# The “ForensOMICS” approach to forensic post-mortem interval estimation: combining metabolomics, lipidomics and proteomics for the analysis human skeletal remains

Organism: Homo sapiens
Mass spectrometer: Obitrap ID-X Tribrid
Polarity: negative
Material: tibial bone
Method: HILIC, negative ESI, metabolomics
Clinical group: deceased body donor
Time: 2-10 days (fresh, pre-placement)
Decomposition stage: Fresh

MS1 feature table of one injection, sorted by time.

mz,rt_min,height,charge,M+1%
633.341,7.05,5.8e4,-,-
844.412,7.05,5.0e4,-,-
491.248,7.05,3.3e4,-,-
854.582,7.05,3.2e4,-,-
779.600,7.06,1.5e5,1,46
772.373,7.06,1.2e5,1,73
667.513,7.06,1.1e5,1,50
709.360,7.06,4.0e4,1,69
809.639,7.06,3.6e4,-,-
681.529,7.06,3.5e4,1,63
809.574,7.07,3.2e4,-,-
777.587,7.08,4.9e4,-,-
795.624,7.08,4.5e4,-,-
606.508,7.09,1.4e5,1,50
586.324,7.09,4.0e4,-,-
853.577,7.09,3.0e4,-,-
802.586,7.09,2.9e4,-,-
596.479,7.10,1.1e5,-,-
837.640,7.10,9.9e4,1,47
431.190,7.10,9.1e4,1,33
573.482,7.10,7.7e4,1,44
623.497,7.10,7.4e4,1,36
561.301,7.10,6.8e4,-,-
531.370,7.10,6.7e4,-,-
411.268,7.10,6.4e4,-,-
829.616,7.10,4.6e4,1,41
781.568,7.10,4.2e4,-,-
943.681,7.10,3.7e4,-,-
546.463,7.11,1.4e5,1,46
1011.706,7.11,8.7e4,1,57
958.703,7.11,5.6e4,-,-
850.646,7.11,4.7e4,-,-
446.261,7.11,3.6e4,-,-
887.659,7.11,3.2e4,-,-
505.349,7.11,3.1e4,-,-
420.904,7.11,3.0e4,-,-
908.645,7.11,3.0e4,-,-
447.216,7.11,3.0e4,-,-
1023.727,7.12,1.5e5,1,80
937.686,7.12,1.4e5,-,-
582.878,7.12,1.4e5,-,-
997.705,7.12,1.4e5,1,64
967.685,7.12,1.0e5,1,54
531.347,7.12,8.7e4,-,-
1022.714,7.12,8.3e4,-,-
789.545,7.12,8.2e4,1,28
1004.703,7.12,7.0e4,-,-
683.504,7.12,6.6e4,-,-
931.684,7.12,6.4e4,-,-
1096.695,7.12,6.0e4,-,-
682.507,7.12,5.8e4,-,-
406.305,7.12,4.4e4,-,-
409.242,7.12,4.3e4,-,-
939.697,7.12,4.0e4,-,-
883.651,7.12,3.9e4,-,-
716.528,7.12,3.8e4,-,-
1017.724,7.12,3.8e4,-,-
375.255,7.12,3.8e4,-,-
588.834,7.12,3.6e4,-,-
1009.693,7.12,3.5e4,-,-
913.677,7.12,3.5e4,-,-
546.311,7.12,3.5e4,-,-
1020.696,7.12,3.4e4,-,-
718.363,7.12,3.4e4,-,-
934.702,7.12,3.2e4,-,-
1009.747,7.13,1.5e5,1,63
699.538,7.13,1.5e5,1,48
863.656,7.13,1.4e5,1,55
969.696,7.13,1.3e5,1,77
440.886,7.13,9.6e4,-,-
909.661,7.13,9.4e4,-,-
508.874,7.13,9.3e4,-,-
947.678,7.13,7.4e4,-,-
1029.727,7.13,7.4e4,1,58
893.667,7.13,7.1e4,-,-
803.600,7.13,6.3e4,1,56
825.606,7.13,5.7e4,1,84
745.559,7.13,5.4e4,-,-
901.635,7.13,4.9e4,-,-
477.155,7.13,4.8e4,-,-
941.704,7.13,4.5e4,1,66
797.591,7.13,4.3e4,1,51
578.866,7.13,4.0e4,-,-
868.610,7.13,3.9e4,-,-
859.584,7.13,3.8e4,-,-
491.315,7.13,3.7e4,-,-
526.865,7.13,3.7e4,-,-
891.651,7.13,3.5e4,-,-
718.852,7.13,3.4e4,-,-
925.650,7.14,1.2e5,1,76
851.621,7.14,7.8e4,1,78
576.861,7.14,7.1e4,-,-
442.892,7.14,6.8e4,-,-
899.621,7.14,6.6e4,1,62
644.848,7.14,5.9e4,-,-
865.635,7.14,5.2e4,1,59
1015.707,7.14,5.1e4,1,64
994.759,7.14,5.1e4,-,-
390.890,7.14,4.5e4,-,-
1043.695,7.14,4.4e4,1,89
904.613,7.14,4.2e4,-,-
474.156,7.14,4.1e4,-,-
841.593,7.14,3.9e4,-,-
384.872,7.14,3.9e4,-,-
1037.698,7.14,3.2e4,-,-
528.289,7.14,3.1e4,-,-
788.541,7.15,1.5e5,-,-
707.543,7.15,1.5e5,1,28
660.398,7.15,1.3e5,-,-
520.908,7.15,1.2e5,-,-
1021.712,7.15,1.2e5,-,-
545.313,7.15,1.1e5,-,-
477.268,7.15,9.5e4,-,-
957.699,7.15,8.9e4,-,-
1055.747,7.15,7.8e4,1,72
955.689,7.15,7.3e4,1,56
933.698,7.15,6.5e4,-,-
451.268,7.15,6.2e4,-,-
938.690,7.15,6.2e4,-,-
1026.742,7.15,6.0e4,1,85
761.515,7.15,6.0e4,1,45
842.595,7.15,6.0e4,-,-
438.287,7.15,5.9e4,-,-
911.672,7.15,5.5e4,-,-
705.528,7.15,5.2e4,1,69
977.723,7.15,5.1e4,-,-
689.510,7.15,5.0e4,-,-
599.326,7.15,4.6e4,-,-
736.547,7.15,4.6e4,-,-
1047.725,7.15,4.4e4,-,-
572.850,7.15,4.4e4,-,-
832.449,7.15,4.3e4,-,-
452.860,7.15,4.3e4,-,-
932.687,7.15,4.2e4,-,-
730.544,7.15,4.0e4,-,-
1019.693,7.15,3.8e4,-,-
814.559,7.15,3.2e4,-,-
808.424,7.15,3.1e4,-,-
812.577,7.15,3.1e4,-,-
1002.683,7.15,3.1e4,-,-
472.238,7.15,2.9e4,-,-
1065.776,7.16,1.6e5,1,63
861.642,7.16,1.4e5,1,64
978.686,7.16,1.3e5,-,-
995.697,7.16,1.3e5,1,66
405.302,7.16,1.3e5,-,-
362.939,7.16,1.1e5,-,-
973.695,7.16,1.0e5,1,92
993.701,7.16,9.5e4,1,55
887.618,7.16,9.2e4,-,-
626.533,7.16,8.7e4,1,55
534.282,7.16,8.5e4,-,-
445.219,7.16,7.8e4,-,-
708.523,7.16,7.3e4,1,73
616.504,7.16,7.3e4,-,-
795.591,7.16,7.3e4,-,-
960.675,7.16,5.9e4,-,-
617.508,7.16,5.8e4,-,-
780.564,7.16,5.7e4,-,-
910.664,7.16,5.6e4,-,-
510.879,7.16,5.3e4,-,-
559.305,7.16,5.1e4,1,54
840.564,7.16,4.9e4,1,60
612.388,7.16,4.7e4,-,-
959.715,7.16,4.5e4,1,74
396.889,7.16,4.3e4,-,-
759.521,7.16,4.1e4,-,-
866.592,7.16,4.0e4,-,-
498.913,7.16,3.9e4,-,-
460.308,7.16,3.8e4,-,-
397.087,7.16,3.5e4,-,-
625.447,7.16,3.4e4,-,-
643.523,7.16,3.3e4,-,-
1083.771,7.16,3.2e4,-,-
475.155,7.16,3.2e4,-,-
556.878,7.16,3.1e4,-,-
894.671,7.16,3.0e4,-,-
600.518,7.17,9.6e4,1,38
746.572,7.17,9.3e4,-,-
650.865,7.17,7.7e4,-,-
527.287,7.17,6.9e4,-,-
878.597,7.17,6.1e4,-,-
536.279,7.17,5.0e4,-,-
458.877,7.17,4.5e4,-,-
801.547,7.17,4.3e4,-,-
755.542,7.17,4.3e4,-,-
520.848,7.17,3.7e4,-,-
471.279,7.17,3.4e4,-,-
572.341,7.17,3.3e4,-,-
646.853,7.17,3.2e4,-,-
562.304,7.17,3.2e4,-,-
746.461,7.17,3.1e4,-,-
786.839,7.17,3.0e4,-,-
588.895,7.18,9.1e4,-,-
590.489,7.18,5.6e4,-,-
838.594,7.18,3.9e4,-,-
837.607,7.18,3.1e4,-,-
734.562,7.19,1.4e5,-,-
786.561,7.19,6.6e4,-,-
722.512,7.19,4.4e4,-,-
